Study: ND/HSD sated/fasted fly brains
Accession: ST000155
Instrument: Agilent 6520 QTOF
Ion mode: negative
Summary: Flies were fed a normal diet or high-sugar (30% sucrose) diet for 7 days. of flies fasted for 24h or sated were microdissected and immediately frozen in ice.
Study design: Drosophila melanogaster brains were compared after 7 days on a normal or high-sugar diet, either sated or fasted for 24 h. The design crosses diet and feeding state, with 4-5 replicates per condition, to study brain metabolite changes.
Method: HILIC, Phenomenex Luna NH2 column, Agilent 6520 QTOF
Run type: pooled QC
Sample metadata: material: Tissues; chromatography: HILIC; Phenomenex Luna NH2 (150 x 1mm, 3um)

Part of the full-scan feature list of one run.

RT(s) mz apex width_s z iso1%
1535 248.973 8.3e2 16 - -
1535 193.051 7.4e2 13 - -
1535 352.992 6.7e2 11 - -
1535 168.964 6.7e2 15 - -
1535 116.926 6.6e2 9 - -
1536 194.937 2.1e3 21 - -
1536 132.937 2.1e3 48 - -
1536 186.975 1.9e3 24 - -
1536 122.033 1.9e3 27 - -
1536 311.902 1.9e3 64 - -
1536 77.041 1.9e3 21 - -
1536 288.911 1.7e3 43 - -
1536 176.046 1.5e3 23 - -
1536 353.858 1.4e3 74 - -
1536 137.937 1.2e3 27 - -
1536 157.121 1.2e3 25 - -
1536 270.931 1.0e3 15 - -
1536 691.976 1.0e3 15 - -
1536 440.873 1.0e3 30 - -
1536 235.917 1.0e3 29 - -
1536 260.919 8.9e2 10 - -
1536 519.994 8.2e2 38 - -
1536 500.838 8.0e2 24 - -
1536 296.880 7.5e2 24 - -
1536 171.138 7.3e2 11 - -
1536 134.971 7.3e2 11 - -
1537 192.904 2.1e3 46 - -
1537 880.022 1.9e3 76 - -
1537 552.816 1.6e3 94 1 45
1537 272.881 1.6e3 26 - -
1537 1002.921 1.3e3 58 - -
1537 372.969 1.2e3 34 - -
1537 313.890 1.1e3 19 - -
1537 294.991 8.5e2 27 - -
1537 486.855 8.3e2 49 - -
1537 276.878 7.9e2 18 - -
1537 287.913 7.3e2 22 - -
1538 535.089 1.8e3 9 - -
1538 354.855 1.6e3 44 - -
1538 402.995 1.5e3 12 - -
1538 594.776 1.3e3 70 1 52
1538 176.932 1.2e3 12 - -
1538 455.835 9.3e2 30 - -
1538 306.077 7.5e2 18 - -
1538 176.982 7.3e2 10 - -
1538 520.915 6.7e2 10 - -
1539 285.099 1.0e3 24 - -
1539 59.015 9.1e2 14 - -
1541 314.895 1.2e3 7 - -
1541 150.942 6.6e2 42 - -
1542 533.812 9.5e2 45 - -
1542 450.833 8.0e2 8 - -
1543 504.943 6.7e2 12 - -
1544 415.872 9.5e2 57 - -
1545 492.800 7.9e2 20 - -
1546 314.889 1.1e3 16 - -
1549 253.022 7.6e2 7 - -
1550 395.869 2.0e3 70 - -
1550 254.909 7.1e2 9 - -
1553 354.857 1.3e3 11 - -
1554 253.018 1.1e3 14 - -
1557 235.919 7.7e2 19 - -
1558 285.048 1.0e3 13 - -
1558 413.823 9.9e2 21 - -
1559 364.890 8.7e2 57 - -
1559 450.828 7.9e2 28 - -
1559 553.813 7.1e2 26 - -
1562 270.933 7.9e2 20 - -
1563 194.938 1.5e3 15 - -
1564 414.870 1.7e3 10 - -
1565 312.981 9.0e2 14 - -
1566 212.913 6.9e2 11 - -
1567 338.984 8.0e2 11 - -
1568 594.776 1.1e3 59 - -
1568 285.051 8.6e2 18 - -
1568 314.895 7.3e2 7 - -
1569 254.909 7.5e2 12 - -
1570 354.859 1.1e3 8 - -
1571 197.039 1.7e3 12 - -
1571 313.893 8.3e2 4 - -
1571 253.019 7.9e2 15 - -
1572 533.813 9.4e2 57 - -
1574 312.982 8.6e2 18 - -
1574 176.043 8.5e2 11 - -
1574 374.855 8.2e2 26 - -
1574 259.919 6.7e2 19 - -
1575 235.917 7.8e2 26 - -
1576 371.865 1.5e3 10 - -
1576 354.983 1.2e3 31 - -
1576 468.844 7.6e2 34 - -
1576 285.098 7.0e2 14 - -
1576 492.796 6.6e2 11 - -
1577 288.910 1.3e3 15 - -
1577 450.834 8.0e2 42 1 40
1581 338.895 1.9e3 6 1 28
1581 372.964 9.7e2 12 - -
1581 486.853 8.3e2 24 - -
1581 440.871 8.1e2 7 - -
1581 579.812 7.8e2 20 - -
1581 378.994 7.5e2 14 - -
